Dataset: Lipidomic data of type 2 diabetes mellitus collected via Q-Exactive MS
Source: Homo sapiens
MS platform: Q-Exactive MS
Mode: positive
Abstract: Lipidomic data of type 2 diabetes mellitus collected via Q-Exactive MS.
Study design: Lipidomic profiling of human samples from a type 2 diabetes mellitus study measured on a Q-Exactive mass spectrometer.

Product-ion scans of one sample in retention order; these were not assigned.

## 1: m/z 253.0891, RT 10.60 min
(59.0612 100); (195.0361 41); (116.9682 40); (108.9269 23); (168.9839 17); (132.9631 7); (126.9371 4)

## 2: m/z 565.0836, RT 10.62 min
(195.0362 100); (371.0543 75); (116.9683 63); (329.0069 9); (268.9499 8); (310.9974 5); (118.9839 5); (89.0603 5); (372.0570 4); (134.9788 3); (184.8560 3)

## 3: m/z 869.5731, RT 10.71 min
(184.0733 100); (86.0970 15); (675.5431 14); (124.9998 8); (438.5019 5)

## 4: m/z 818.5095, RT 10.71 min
(184.0732 100); (818.5057 65); (86.0970 52); (162.9559 38); (344.3600 8); (598.7814 7); (116.9679 7); (146.9819 7); (80.9333 6); (64.9267 6); (73.9087 5)

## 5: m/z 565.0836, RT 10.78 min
(195.0360 100); (371.0540 68); (116.9682 59); (329.0075 8); (268.9491 6); (310.9966 6); (89.0602 5); (184.8561 4); (118.9836 4); (372.0575 3); (353.0423 3)

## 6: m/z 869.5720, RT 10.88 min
(184.0733 100); (86.0969 16); (675.5393 14); (124.9997 8); (146.9816 5)

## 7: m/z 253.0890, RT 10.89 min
(59.0612 100); (116.9682 45); (195.0362 42); (108.9269 29); (168.9838 18); (132.9628 7); (126.9374 4); (92.0234 4)

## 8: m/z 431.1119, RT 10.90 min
(116.9682 100); (195.0360 97); (237.0829 80); (167.0701 21); (134.9786 8); (165.0912 6); (92.0215 6); (151.0755 5); (152.9892 3)

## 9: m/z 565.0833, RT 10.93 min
(195.0360 100); (371.0540 69); (116.9682 63); (329.0072 8); (268.9494 7); (310.9964 5); (89.0602 4); (372.0570 4); (118.9837 4)

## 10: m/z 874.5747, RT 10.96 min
(184.0732 100); (86.0969 20); (874.5707 11); (124.9998 10); (92.0223 4)

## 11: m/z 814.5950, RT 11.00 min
(184.0732 100); (544.3398 18); (86.0970 16); (124.9999 10); (92.0231 4); (60.0816 4)

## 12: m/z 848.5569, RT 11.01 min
(184.0733 100); (86.0970 20); (848.5557 13); (125.0000 10); (60.0816 4)

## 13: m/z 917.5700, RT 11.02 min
(723.5406 100); (540.4748 78); (86.0970 27); (146.9816 27); (664.4673 22); (724.5442 17); (541.4789 12); (184.0731 7); (665.4661 4); (71.0737 3); (92.0234 3)

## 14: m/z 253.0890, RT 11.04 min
(59.0612 100); (108.9269 57); (116.9682 53); (168.9840 46); (195.0359 44); (132.9629 16); (126.9374 11); (150.9563 7); (98.9847 4)

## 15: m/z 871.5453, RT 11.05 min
(184.0730 100); (86.0968 67); (146.9815 48); (651.4949 43); (871.5446 37); (652.4966 30); (811.4617 12); (812.4644 9); (71.0736 7); (125.0000 7); (516.8956 6); (676.5323 6); (465.3145 5); (92.1221 5); (95.0863 5); (329.2628 5); (78.1107 5); (141.0636 5); (81.0701 4)

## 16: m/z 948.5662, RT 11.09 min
(184.0732 100); (754.5374 27); (86.0970 16); (125.0000 8); (755.5424 5)

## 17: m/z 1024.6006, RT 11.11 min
(184.0733 100); (830.5690 28); (86.0970 18); (124.9999 11); (831.5730 7)

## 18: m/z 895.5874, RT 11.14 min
(184.0733 100); (701.5589 15); (86.0970 14); (124.9999 9)

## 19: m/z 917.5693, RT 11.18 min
(723.5405 100); (540.4753 72); (86.0970 29); (146.9817 27); (664.4667 25); (724.5437 13); (541.4786 11); (184.0735 4); (665.4686 4); (500.4815 3); (280.2641 3)

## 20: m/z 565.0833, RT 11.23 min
(195.0360 100); (371.0540 62); (116.9682 57); (329.0074 9); (89.0602 6); (268.9495 6); (310.9965 6); (372.0580 3); (184.8563 3); (118.9839 3); (133.0860 3); (353.0447 3)

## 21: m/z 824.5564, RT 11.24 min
(184.0732 100); (86.0970 17); (824.5559 14); (124.9999 10); (60.0816 3)

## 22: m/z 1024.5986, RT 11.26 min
(184.0733 100); (830.5685 33); (86.0970 17); (125.0000 11); (831.5731 6)

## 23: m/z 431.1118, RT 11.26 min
(116.9682 100); (195.0361 81); (237.0827 73); (134.9790 10); (238.0876 4)

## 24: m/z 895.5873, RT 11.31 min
(184.0732 100); (701.5572 16); (86.0969 15); (124.9995 5)

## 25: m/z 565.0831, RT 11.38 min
(195.0361 100); (371.0541 68); (116.9682 56); (329.0074 10); (268.9492 7); (89.0602 5); (310.9972 5); (118.9838 4)

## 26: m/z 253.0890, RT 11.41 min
(59.0612 100); (116.9682 53); (195.0361 44); (108.9268 34); (168.9837 25); (132.9632 11); (92.0215 7); (126.9373 6); (150.9558 5); (211.0310 4)

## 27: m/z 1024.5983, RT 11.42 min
(184.0733 100); (830.5685 33); (86.0970 19); (124.9998 11); (831.5704 7)

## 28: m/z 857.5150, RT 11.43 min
(184.0732 100); (283.0188 27); (86.0970 21); (124.9999 12); (857.5179 7); (185.0769 6); (60.0816 4); (81.0705 4)

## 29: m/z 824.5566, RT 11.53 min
(184.0733 100); (86.0970 18); (824.5566 14); (125.0000 9)

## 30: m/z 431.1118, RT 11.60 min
(116.9682 100); (195.0361 84); (237.0827 62); (134.9787 7); (92.0192 6); (165.0909 3); (92.0253 3)

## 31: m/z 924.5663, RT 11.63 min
(184.0732 100); (730.5374 25); (86.0970 15); (124.9999 8); (731.5417 4)

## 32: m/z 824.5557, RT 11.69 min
(184.0732 100); (86.0969 17); (824.5579 13); (124.9998 8); (60.0815 3)

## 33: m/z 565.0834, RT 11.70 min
(195.0360 100); (371.0541 74); (116.9682 61); (329.0067 10); (89.0602 6); (268.9490 6); (310.9966 5); (118.9838 4); (159.0149 4); (372.0578 4); (353.0417 3)

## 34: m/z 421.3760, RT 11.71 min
(421.3763 100); (92.0216 11); (71.0863 2); (149.0234 2); (346.3437 2); (376.2610 2); (57.0707 2); (153.8144 1); (167.8038 1); (134.9797 1); (79.8735 1); (128.1517 1); (54.0045 1); (55.9562 1)

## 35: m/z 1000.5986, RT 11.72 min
(184.0732 100); (806.5688 29); (86.0970 18); (125.0000 9); (807.5715 6)

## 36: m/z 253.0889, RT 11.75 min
(59.0612 100); (116.9682 51); (195.0360 41); (108.9269 35); (168.9840 24); (132.9629 9); (126.9369 8); (150.9555 7); (92.0205 6)

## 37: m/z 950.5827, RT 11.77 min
(184.0731 100); (756.5527 29); (86.0969 16); (124.9998 10); (757.5555 5)

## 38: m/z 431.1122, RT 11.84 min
(116.9681 100); (195.0360 76); (237.0826 71); (165.0903 5); (166.0937 4); (238.0867 4); (134.9785 3); (152.9891 3)

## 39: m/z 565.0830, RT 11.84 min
(195.0359 100); (371.0539 70); (116.9681 58); (89.0602 11); (329.0067 9); (133.0857 6); (268.9495 6); (310.9956 5); (92.0217 5); (159.0146 4); (372.0564 4); (134.9783 4); (184.8554 4); (118.9838 3)

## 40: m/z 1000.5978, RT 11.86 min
(184.0731 100); (806.5684 28); (86.0969 17); (124.9998 10); (807.5718 7)

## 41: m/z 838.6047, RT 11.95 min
(184.0732 100); (86.0969 17); (780.5549 14); (124.9997 9); (781.5515 4)

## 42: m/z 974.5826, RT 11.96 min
(184.0731 100); (780.5528 28); (86.0969 17); (124.9998 10); (781.5561 5)

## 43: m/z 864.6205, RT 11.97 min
(184.0732 100); (86.0970 21); (806.5694 12); (124.9999 10); (60.0817 4)

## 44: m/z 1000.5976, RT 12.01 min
(184.0732 100); (806.5686 31); (86.0970 17); (124.9999 10); (807.5726 6)

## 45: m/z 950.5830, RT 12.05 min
(184.0732 100); (756.5530 28); (86.0970 17); (124.9998 9); (757.5571 5)

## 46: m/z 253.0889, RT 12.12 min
(59.0612 100); (116.9682 48); (195.0362 41); (108.9268 40); (168.9839 33); (132.9629 12); (92.0222 6); (193.0024 5); (126.9370 5); (150.9555 4)

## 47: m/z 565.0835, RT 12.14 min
(195.0360 100); (371.0540 65); (116.9682 60); (329.0069 8); (268.9493 7); (310.9969 5); (89.0601 5); (184.8557 4); (118.9838 3)

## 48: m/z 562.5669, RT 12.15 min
(562.5667 100); (281.2945 60); (282.2779 41); (195.0360 12); (116.9685 10); (95.0859 10); (81.0702 3); (67.0547 2); (109.1016 2); (281.2651 2); (238.9987 2); (513.5352 2)

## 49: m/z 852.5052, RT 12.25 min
(184.0733 100); (86.0970 21); (125.0000 12); (852.5005 7); (60.0815 4)

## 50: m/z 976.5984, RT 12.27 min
(184.0732 100); (782.5686 27); (86.0970 16); (124.9999 10); (783.5721 5)

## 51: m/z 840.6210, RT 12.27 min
(184.0733 100); (782.5686 17); (86.0970 15); (124.9999 7); (625.5187 7); (60.0815 4); (783.5717 4)

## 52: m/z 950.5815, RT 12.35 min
(184.0732 100); (756.5529 26); (86.0970 16); (124.9999 8); (782.5688 6); (757.5591 4)

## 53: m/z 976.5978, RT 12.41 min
(184.0732 100); (782.5685 28); (86.0970 17); (124.9999 10); (783.5718 5)

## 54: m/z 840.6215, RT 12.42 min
(184.0732 100); (782.5693 15); (86.0970 14); (124.9998 8)

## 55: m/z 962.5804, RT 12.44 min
(184.0732 100); (768.5533 26); (86.0969 16); (124.9998 10); (769.5627 4)

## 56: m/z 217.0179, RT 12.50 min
(217.0178 100); (98.0968 13); (156.1379 12); (92.0198 6); (173.0805 5); (80.9480 5); (130.0318 3)

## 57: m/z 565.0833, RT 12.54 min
(195.0361 100); (371.0541 71); (116.9682 61); (329.0074 9); (268.9493 7); (310.9973 6); (118.9838 5); (89.0602 5); (372.0562 4); (184.8559 4)

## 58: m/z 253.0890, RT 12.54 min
(59.0612 100); (116.9682 51); (195.0361 42); (108.9269 39); (168.9839 32); (132.9631 13); (126.9366 7); (150.9558 4); (92.0245 4); (150.9736 4)

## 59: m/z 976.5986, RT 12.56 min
(184.0732 100); (782.5687 28); (86.0970 17); (124.9999 9); (783.5719 5)

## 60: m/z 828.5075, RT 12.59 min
(184.0733 100); (86.0970 22); (125.0000 10); (146.9817 7); (645.4832 4); (60.0816 4); (185.0763 3)
